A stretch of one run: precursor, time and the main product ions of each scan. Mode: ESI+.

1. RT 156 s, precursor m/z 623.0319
   Ion m/z  intensity
   623.032        100
   540.003         90
   477.986         32
   558.015         28
   393.963         20
   475.990         20
   455.983         17
   413.971         12
   415.966         12
   331.944         10
   541.006         10
   351.951          8
   289.931          6
   457.980          5
   353.949          5
   373.957          5
   333.940          4
   269.925          4
   478.984          4
   290.916          4
   395.960          4

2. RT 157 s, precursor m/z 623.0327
   Ion m/z  intensity
   623.032        100
   540.004         87
   477.986         34
   558.015         29
   393.964         20
   455.983         19
   475.991         18
   415.968         12
   413.970         12
   331.945         10
   351.951          9
   541.007          9
   289.931          7
   457.979          6
   395.961          4
   559.018          4
   373.958          4
   333.941          4
   478.986          4
   353.947          4

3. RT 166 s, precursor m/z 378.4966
   Ion m/z  intensity
   339.183        100
   162.952         13
   206.911          9
   220.856          8
   357.194          7
   175.091          7
   240.899          7
   331.206          7
   287.986          7
   119.060          6
   340.185          6
   311.171          5

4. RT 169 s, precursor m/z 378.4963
   Ion m/z  intensity
   339.184        100
   357.192         17
   340.191         10
   298.922          8
   154.962          8
   339.127          8
   180.962          7
   311.178          6
   136.950          6
   335.165          6
   162.956          6
   312.901          6
   310.925          6
   322.872          5
   358.200          5
   148.991          5

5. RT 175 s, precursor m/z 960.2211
   Ion m/z  intensity
   644.010        100
   339.184         70
   341.198         43
   340.185         23
   645.017         22
   357.195          9
   343.217          7
   342.207          6
   358.211          4
   225.026          4
   239.083          3
   622.019          3
   838.992          3
   914.373          3

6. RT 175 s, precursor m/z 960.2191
   Ion m/z  intensity
   644.013        100
   339.185         48
   341.199         32
   645.015         16
   357.195         10
   340.190          9
   100.978          4
   342.199          4
   358.200          4
   718.733          4

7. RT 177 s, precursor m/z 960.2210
   Ion m/z  intensity
   644.010        100
   339.184         64
   341.198         34
   340.184         21
   645.013         19
   357.196         11
   342.204          9
   343.201          5
   243.118          4
   558.774          4
   359.023          4
   816.740          4
   358.201          3

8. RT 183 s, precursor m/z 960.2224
   Ion m/z  intensity
   644.012        100
   339.183         59
   341.198         26
   340.189         18
   645.016         13
   386.201         12
   357.194         12
   326.162         10
   439.251          6
   942.538          6
   800.460          5
   387.202          5
   941.560          5
   343.210          4
   342.210          4
   622.027          4
   335.169          4
   181.113          4
   210.112          4
   158.942          3
   646.015          3
   510.818          3
   295.152          3

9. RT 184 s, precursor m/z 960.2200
   Ion m/z  intensity
   644.012        100
   339.184         73
   341.199         35
   645.016         19
   340.187         10
   343.214          9
   326.164          8
   439.251          7
   357.192          6
   386.192          6
   942.546          5
   299.049          4
   429.085          4
   337.163          4
   355.059          4
   941.535          3
   308.144          3
   342.199          3
   786.767          3
   174.973          3
   918.000          3

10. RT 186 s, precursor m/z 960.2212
   Ion m/z  intensity
   644.012        100
   339.184         56
   341.199         33
   340.188         20
   645.017         15
   357.193         14
   342.199         10
   343.217          7
   341.167          5
   429.088          5
   100.976          5
   358.201          5
   622.017          4
   225.023          4
   281.040          4
   546.900          4
   102.029          3

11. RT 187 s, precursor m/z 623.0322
   Ion m/z  intensity
   623.031        100
   540.004         86
   477.986         32
   558.016         29
   475.989         19
   393.964         19
   455.983         16
   413.971         12
   415.967         11
   331.943         10
   541.007         10
   351.951          8
   289.932          6
   457.978          6
   269.923          5
   353.947          5
   290.916          4
   478.981          4

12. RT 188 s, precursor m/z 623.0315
   Ion m/z  intensity
   623.032        100
   540.004         81
   477.985         33
   558.015         28
   393.964         18
   475.990         17
   455.982         16
   415.966         12
   413.970         11
   541.006          9
   331.945          9
   351.952          7
   289.931          5
   457.979          5
   353.947          4
   395.960          4
   373.958          3

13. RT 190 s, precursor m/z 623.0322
   Ion m/z  intensity
   623.032        100
   540.004         87
   477.985         31
   558.016         28
   475.989         19
   393.964         19
   455.983         17
   413.971         12
   415.967         11
   331.944          9
   541.005          9
   351.951          7
   457.979          5
   289.932          5
   290.915          4
   353.948          4
   395.958          4

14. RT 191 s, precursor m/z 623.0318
   Ion m/z  intensity
   623.031        100
   540.004         77
   477.985         31
   558.016         28
   393.963         17
   475.988         17
   455.983         15
   413.970         11
   415.967         10
   331.945          8
   541.006          8
   289.931          6
   351.952          6
   457.979          5
   353.947          4
   395.961          4

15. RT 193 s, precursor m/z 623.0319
   Ion m/z  intensity
   623.032        100
   540.004         85
   477.986         32
   558.015         25
   475.990         20
   393.964         19
   455.982         17
   413.971         12
   415.967         11
   331.945         11
   541.007         10
   351.951          9
   457.979          6
   289.931          5
   353.947          5
   269.923          4
   373.956          4
   478.984          4

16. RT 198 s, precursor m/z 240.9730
   Ion m/z  intensity
    84.931        100
   162.952         27
   180.965         21
   152.970         11
   177.004          5
   120.954          5
   147.057          5
   198.975          4
   116.943          4
   123.026          4
   165.937          4
   188.904          4
   227.007          4

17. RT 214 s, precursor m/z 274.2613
   Ion m/z  intensity
   274.260        100
   256.249         22
    88.046          8
   106.060          8
   230.231          5
    84.932          5
   152.922          4
    70.033          4
   257.259          4
   102.063          3
    99.958          3
    98.961          2
   157.076          2
   162.955          2
   164.889          2
   154.920          2
   232.910          2
   134.986          2
   170.938          2
   232.943          2

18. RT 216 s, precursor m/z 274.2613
   Ion m/z  intensity
   274.261        100
   256.251         19
   106.060         12
   136.952          8
    88.047          8
   230.232          5
   154.967          4
   140.896          3
   152.971          3
    98.963          3
   214.907          3
   160.900          2
   121.041          2
   212.223          2
   257.248          2

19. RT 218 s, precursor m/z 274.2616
   Ion m/z  intensity
   274.261        100
   256.250         23
    88.046         11
    84.931          5
   230.233          5
   106.059          5
   194.921          4
   136.950          3
   210.933          3
   154.964          3
   107.062          3
   152.926          3
   170.938          3
   152.122          2
   102.944          2
   125.075          2
    70.033          2
   257.251          2

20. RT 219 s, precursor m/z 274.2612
   Ion m/z  intensity
   274.261        100
   256.251         17
   106.059         14
    88.046         10
    84.931          8
   152.924          7
   136.950          4
   212.223          3
   230.229          3
   154.962          3
   172.973          3
   102.065          3
   118.965          3
    74.900          3
   170.938          3
   194.920          3
   154.920          3
   257.253          3
    85.073          3
   123.090          2
   192.922          2
   176.922          2
   212.930          2
   174.967          2
   188.951          2

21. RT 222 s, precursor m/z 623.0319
   Ion m/z  intensity
   623.031        100
   540.004         84
   477.985         33
   558.016         29
   393.963         19
   475.990         19
   455.983         17
   415.966         12
   413.970         12
   541.007         10
   331.944         10
   351.950          7
   289.932          6
   457.978          5
   291.927          4
   373.957          4
   559.020          4
   395.959          4
   329.948          4

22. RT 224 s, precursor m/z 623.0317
   Ion m/z  intensity
   623.032        100
   540.004         90
   477.986         36
   558.016         29
   475.989         21
   393.964         20
   455.983         17
   413.971         12
   415.966         12
   541.006         11
   331.944         11
   351.950          7
   289.932          6
   457.979          6
   333.940          4

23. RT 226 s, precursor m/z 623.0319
   Ion m/z  intensity
   623.032        100
   540.004         88
   477.985         33
   558.014         27
   475.990         19
   393.964         19
   455.983         19
   413.970         12
   415.966         11
   541.007         10
   331.944         10
   351.952          9
   289.931          6
   457.978          5
   269.924          4
   395.961          4
   290.915          4
   287.937          4
   333.941          4
   353.949          4

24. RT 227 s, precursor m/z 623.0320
   Ion m/z  intensity
   623.033        100
   540.004         86
   477.986         32
   558.015         25
   393.964         20
   475.989         19
   455.982         18
   413.972         13
   415.967         12
   331.944         10
   541.008         10
   351.953          8
   289.931          6
   457.980          6
   287.935          4
   478.983          4
   290.916          4
   329.949          4
   373.958          4

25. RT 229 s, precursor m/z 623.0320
   Ion m/z  intensity
   623.032        100
   540.004         80
   477.986         31
   558.015         27
   393.964         18
   475.990         18
   455.984         17
   415.967         13
   413.972         11
   541.006         10
   331.946          9
   351.952          6
   457.980          5
   289.932          5
   559.018          4
   353.949          4

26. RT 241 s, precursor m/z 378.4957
   Ion m/z  intensity
   339.183        100
   357.196         21
   188.899         10
   162.899          9
   159.094          8
   189.107          7
   254.921          7
   314.215          7
   274.911          7
   340.180          7
   275.106          7
   331.949          6
   130.978          6
   288.095          6
   376.250          6
   100.975          6
   173.113          5

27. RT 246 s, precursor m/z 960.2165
   Ion m/z  intensity
   644.012        100
   339.184         70
   341.202         23
   357.198         18
   645.016         17
   226.934         12
   340.187          8
   285.001          6
   239.086          6
   343.215          5
   429.080          5
   708.733          5
   149.020          4

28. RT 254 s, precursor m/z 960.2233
   Ion m/z  intensity
   644.014        100
   339.184         52
   341.198         25
   340.186         19
   645.011         17
   357.199         12
   358.194          6
    90.949          5
   897.360          5

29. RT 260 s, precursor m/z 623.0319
   Ion m/z  intensity
   623.031        100
   540.004         83
   477.985         31
   558.016         27
   475.988         18
   393.964         18
   455.983         15
   413.971         12
   415.967         12
   541.006         10
   331.944          9
   351.951          7
   457.977          6
   289.932          5
   269.923          4
   290.914          4
   478.986          4

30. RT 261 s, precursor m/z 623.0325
   Ion m/z  intensity
   623.032        100
   540.004         83
   477.986         31
   558.016         26
   393.964         20
   475.989         19
   455.983         17
   413.972         13
   415.966         12
   331.945         10
   541.009         10
   351.952          8
   289.933          6
   457.977          5
   290.916          4
   395.959          4
   269.924          4
   353.947          4
   287.937          4

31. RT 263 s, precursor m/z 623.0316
   Ion m/z  intensity
   623.032        100
   540.004         83
   477.986         32
   558.014         27
   475.989         20
   393.963         18
   455.982         16
   413.970         12
   415.965         11
   541.007         10
   331.943          9
   351.951          8
   457.980          6
   289.931          6
   353.948          4
   290.916          4
   478.983          4
   269.923          4
   395.959          4

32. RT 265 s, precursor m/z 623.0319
   Ion m/z  intensity
   623.032        100
   540.004         83
   477.985         32
   558.014         26
   393.964         18
   475.989         17
   455.983         15
   413.970         12
   415.965         11
   541.007         10
   331.944          9
   351.952          7
   457.978          5
   289.931          5
   290.915          4
   353.947          4

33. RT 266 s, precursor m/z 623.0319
   Ion m/z  intensity
   623.032        100
   540.004         83
   477.986         34
   558.015         29
   393.964         20
   475.991         19
   455.983         17
   413.971         13
   415.967         11
   331.945         11
   541.007         10
   351.952          7
   289.932          7
   269.923          5
   457.978          5
   353.948          4
   395.960          4
   290.916          4
   373.957          4
   329.948          4
   478.983          4
   559.017          4

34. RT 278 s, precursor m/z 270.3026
   Ion m/z  intensity
   270.302        100
   186.203         35
   187.207          4
   102.100          4
   184.187          3
   226.235          1
   136.953          1
   115.976          1
   132.908          1
   154.960          1
    84.929          1
   100.084          1
   188.900          1
    84.052          1
   130.979          1
   158.905          1
   166.999          1
   116.969          1

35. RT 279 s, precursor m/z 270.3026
   Ion m/z  intensity
   270.302        100
   186.203         34
   187.206          4
   184.187          2
   136.952          1
   102.099          1

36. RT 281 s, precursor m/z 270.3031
   Ion m/z  intensity
   270.303        100
   186.202         36
   102.101          5
   184.188          5
   187.206          4
   136.952          2
    85.072          1
   185.193          1
   170.934          1
   160.901          1
   130.976          1
   198.121          1
   201.142          1
    84.926          1
    69.041          1

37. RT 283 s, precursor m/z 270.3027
   Ion m/z  intensity
   270.303        100
   186.203         36
   102.100          4
   187.205          4
   133.077          2
   130.978          2
   172.976          2
   184.189          2
   119.060          2
   158.169          2
   132.905          2
   152.923          2

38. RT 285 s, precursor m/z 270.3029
   Ion m/z  intensity
   270.302        100
   186.203         34
   102.100          4
   160.901          3
   157.076          3
   187.207          3
   212.925          3
   230.119          3
   121.073          3
   226.244          2
   130.977          2
   133.987          2
   170.935          2
   214.945          2

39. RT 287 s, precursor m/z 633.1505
   Ion m/z  intensity
   633.151        100
   584.822          6
   262.906          5
   437.834          5

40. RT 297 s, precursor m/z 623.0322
   Ion m/z  intensity
   623.032        100
   540.004         83
   477.984         33
   558.015         26
   393.964         20
   475.990         18
   455.982         16
   413.970         12
   415.967         12
   331.943         10
   541.007          9
   351.952          7
   289.931          6
   457.981          5
   269.923          4
   353.946          4
   373.956          4
   478.982          4

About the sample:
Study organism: Rivulariaceae
MS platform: maXis
Method: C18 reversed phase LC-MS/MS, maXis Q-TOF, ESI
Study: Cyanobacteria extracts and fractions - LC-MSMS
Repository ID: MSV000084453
